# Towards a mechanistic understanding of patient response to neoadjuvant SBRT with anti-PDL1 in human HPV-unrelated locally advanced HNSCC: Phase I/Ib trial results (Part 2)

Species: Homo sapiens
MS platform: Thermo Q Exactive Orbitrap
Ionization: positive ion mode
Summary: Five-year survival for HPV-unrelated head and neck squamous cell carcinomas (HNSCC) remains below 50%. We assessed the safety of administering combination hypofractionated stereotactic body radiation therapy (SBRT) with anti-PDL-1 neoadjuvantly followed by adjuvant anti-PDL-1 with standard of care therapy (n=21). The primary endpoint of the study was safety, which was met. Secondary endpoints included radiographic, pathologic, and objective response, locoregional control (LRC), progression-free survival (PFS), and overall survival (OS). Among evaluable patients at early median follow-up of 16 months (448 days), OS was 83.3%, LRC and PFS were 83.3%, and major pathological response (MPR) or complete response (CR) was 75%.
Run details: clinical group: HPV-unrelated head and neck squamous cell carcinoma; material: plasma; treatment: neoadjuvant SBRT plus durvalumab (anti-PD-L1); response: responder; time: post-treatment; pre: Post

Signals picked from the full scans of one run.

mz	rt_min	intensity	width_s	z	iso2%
133.975	1.37	5.2e4	49	-	-
179.093	1.37	3.6e4	23	-	-
163.998	1.37	2.8e4	13	-	-
135.117	1.37	2.1e4	10	-	-
185.153	1.37	2.0e4	6	-	-
131.974	1.38	1.4e5	46	-	-
140.982	1.38	1.3e5	19	-	-
161.003	1.38	4.0e4	16	-	-
88.503	1.38	3.3e4	47	-	-
121.971	1.38	2.9e4	12	-	-
192.990	1.38	2.6e4	9	-	-
91.050	1.38	2.6e4	14	-	-
101.012	1.38	2.0e4	3	-	-
162.998	1.38	3.8e5	15	-	-
190.993	1.38	3.1e5	15	-	-
190.979	1.38	2.2e5	14	-	-
167.977	1.38	1.6e5	15	-	-
149.953	1.38	1.0e5	12	-	-
194.975	1.38	9.2e4	12	-	-
183.989	1.38	4.8e4	49	-	-
156.966	1.38	4.2e4	29	-	-
205.016	1.38	3.4e4	22	-	-
98.955	1.38	3.2e4	33	-	-
88.023	1.38	3.2e4	32	-	-
164.995	1.38	3.1e4	12	-	-
169.960	1.38	2.5e4	9	-	-
166.981	1.38	2.3e4	9	-	-
75.055	1.39	2.5e5	46	-	-
186.956	1.39	2.4e5	33	-	-
162.967	1.39	2.1e5	47	-	-
141.979	1.39	1.3e5	19	-	-
148.018	1.39	1.3e5	42	-	-
98.071	1.39	8.9e4	30	-	-
186.987	1.39	7.4e4	47	-	-
208.191	1.39	6.6e4	21	-	-
180.950	1.39	6.1e4	14	-	-
111.968	1.39	4.8e4	49	-	-
221.060	1.39	4.3e4	22	-	-
189.997	1.39	3.8e4	14	-	-
191.956	1.39	2.6e4	32	-	-
246.042	1.39	2.0e4	3	-	-
176.972	1.40	1.0e5	29	-	-
102.535	1.40	2.4e4	7	-	-
211.131	1.40	2.1e4	7	-	-
149.988	1.40	1.9e4	4	-	-
384.965	1.40	3.8e4	15	-	-
162.002	1.40	3.4e4	20	-	-
125.529	1.40	2.7e4	3	-	-
171.993	1.41	3.4e5	44	-	-
408.041	1.41	5.2e4	12	-	-
534.941	1.41	4.7e4	15	-	-
114.971	1.41	2.1e4	10	-	-
115.095	1.41	2.0e4	3	-	-
96.961	1.41	1.9e4	2	-	-
137.964	1.41	1.8e4	3	-	-
130.966	1.42	1.3e5	42	-	-
99.959	1.42	5.1e4	50	-	-
123.080	1.42	2.5e4	28	-	-
132.065	1.42	2.0e4	10	-	-
188.997	1.42	3.5e4	18	-	-
155.991	1.42	3.1e4	37	-	-
204.967	1.42	2.3e4	9	-	-
91.028	1.42	2.2e4	7	-	-
108.517	1.43	1.5e5	33	-	-
99.014	1.43	5.5e4	3	-	-
657.819	1.43	1.1e5	39	-	-
173.081	1.43	2.9e4	4	-	-
164.006	1.43	2.3e4	8	-	-
137.096	1.43	2.1e4	9	-	-
533.937	1.44	3.5e5	23	-	-
189.959	1.44	8.8e4	44	-	-
661.840	1.44	7.9e4	21	-	-
169.997	1.44	3.2e4	37	-	-
153.033	1.44	2.6e4	33	-	-
110.060	1.44	2.2e4	3	-	-
232.154	1.44	2.2e4	5	-	-
142.984	1.44	2.1e4	9	-	-
87.100	1.44	2.1e4	5	-	-
121.035	1.44	2.0e4	3	-	-
195.138	1.44	1.9e4	4	-	-
118.050	1.45	3.3e4	37	-	-
238.014	1.45	2.3e4	5	-	-
259.069	1.45	2.3e4	6	-	-
126.055	1.45	2.2e4	6	-	-
112.519	1.45	5.5e4	4	-	-
227.200	1.45	2.1e4	3	-	-
116.966	1.46	5.2e4	25	-	-
121.966	1.46	3.0e4	37	-	-
95.044	1.46	2.9e4	10	-	-
119.957	1.46	2.0e4	3	-	-
127.087	1.46	2.2e4	8	-	-
122.096	1.46	2.1e4	4	-	-
489.882	1.46	2.1e4	3	-	-
76.076	1.46	2.0e4	5	-	-
149.966	1.46	1.8e4	3	-	-
210.024	1.47	1.8e5	17	-	-
193.989	1.47	2.7e4	20	-	-
354.011	1.47	2.3e4	14	-	-
83.037	1.47	1.9e4	3	-	-
99.014	1.48	5.1e4	3	-	-
143.107	1.48	2.6e4	11	-	-
144.138	1.48	7.3e4	15	-	-
112.520	1.48	6.1e4	2	-	-
120.102	1.48	4.1e4	13	-	-
141.102	1.48	3.8e4	17	-	-
184.026	1.48	3.5e4	15	-	-
159.113	1.48	3.3e4	16	-	-
189.980	1.48	3.0e4	18	-	-
187.008	1.48	2.4e4	13	-	-
104.107	1.49	3.2e5	13	-	-
143.118	1.49	7.9e4	17	-	-
145.134	1.49	7.8e4	13	-	-
162.149	1.49	6.4e4	13	-	-
117.102	1.49	6.2e4	16	-	-
148.097	1.49	5.3e4	18	-	-
208.028	1.50	2.8e4	5	-	-
205.045	1.50	3.0e4	17	-	-
209.092	1.51	5.6e4	10	-	-
92.071	1.51	4.5e4	15	-	-
160.133	1.51	3.9e4	13	-	-
130.123	1.51	2.9e4	13	-	-
176.128	1.51	2.8e4	8	-	-
157.097	1.51	2.2e4	7	-	-
161.128	1.51	2.0e4	3	-	-
252.071	1.51	4.1e5	18	-	-
207.016	1.51	4.3e4	22	-	-
99.014	1.51	4.2e4	5	-	-
350.029	1.51	3.7e4	23	-	-
183.029	1.51	3.4e4	12	-	-
83.536	1.51	3.1e4	7	-	-
250.038	1.51	2.6e4	15	-	-
132.066	1.51	2.5e4	3	-	-
183.032	1.51	2.2e4	7	-	-
135.970	1.51	2.0e4	3	-	-
211.131	1.51	1.9e4	4	-	-
241.216	1.52	2.1e4	7	-	-
144.081	1.53	2.6e4	5	-	-
209.028	1.53	2.2e4	2	-	-
193.989	1.53	2.0e4	3	-	-
125.107	1.53	1.7e5	17	-	-
142.123	1.53	4.1e4	21	-	-
271.074	1.53	3.5e4	6	-	-
230.070	1.53	3.3e4	21	-	-
266.086	1.53	3.0e4	12	-	-
235.169	1.53	2.4e4	8	-	-
165.091	1.53	2.1e4	4	-	-
91.054	1.53	2.1e4	5	-	-
149.988	1.53	1.8e4	3	-	-
208.045	1.55	1.0e5	21	-	-
103.054	1.55	4.0e4	10	-	-
101.096	1.55	2.5e4	20	-	-
96.961	1.55	1.9e4	5	-	-
126.955	1.55	1.7e4	3	-	-
779.855	1.56	1.8e5	4	1	-
236.039	1.56	1.2e5	22	-	-
149.060	1.56	5.3e4	27	-	-
223.079	1.56	4.9e4	12	-	-
145.954	1.56	3.7e4	48	-	-
539.867	1.56	3.3e4	7	-	-
229.055	1.56	6.5e4	14	-	-
100.967	1.56	5.7e4	50	-	-
722.708	1.56	5.4e4	13	-	-
253.074	1.56	3.8e4	7	-	-
489.883	1.56	2.9e4	10	-	-
139.087	1.56	2.6e4	17	-	-
213.023	1.56	2.4e4	3	-	-
727.708	1.56	2.3e4	3	-	-
102.535	1.56	2.0e4	4	-	-
227.200	1.56	2.0e4	12	-	-
112.075	1.56	1.9e4	3	-	-
155.002	1.56	1.6e4	3	-	-
127.123	1.57	4.9e4	12	-	-
142.987	1.57	2.4e4	11	-	-
183.138	1.57	2.1e4	4	-	-
537.896	1.57	2.1e4	10	-	-
331.915	1.57	2.0e4	5	-	-
222.081	1.57	4.8e4	12	-	-
114.017	1.57	3.8e4	36	-	-
226.072	1.57	3.7e4	13	-	-
179.093	1.57	2.7e4	3	-	-
199.169	1.57	2.7e4	42	-	-
97.065	1.57	2.3e4	15	-	-
112.519	1.58	4.7e4	5	-	-
153.127	1.58	3.3e4	52	-	-
674.834	1.59	2.1e5	13	-	-
376.878	1.59	4.7e4	8	-	-
250.075	1.59	4.6e4	13	-	-
251.074	1.59	4.6e4	15	-	-
122.534	1.59	4.3e4	21	-	-
157.086	1.59	3.1e4	6	-	-
292.912	1.59	3.1e4	14	-	-
712.751	1.59	2.9e4	13	-	-
384.965	1.59	2.9e4	9	-	-
156.997	1.59	2.8e4	10	-	-
487.871	1.59	2.6e4	8	-	-
759.697	1.59	2.4e4	7	-	-
183.032	1.59	2.2e4	3	-	-
205.107	1.59	2.1e4	6	-	-
488.879	1.59	2.2e5	12	-	-
233.055	1.59	1.9e5	8	-	-
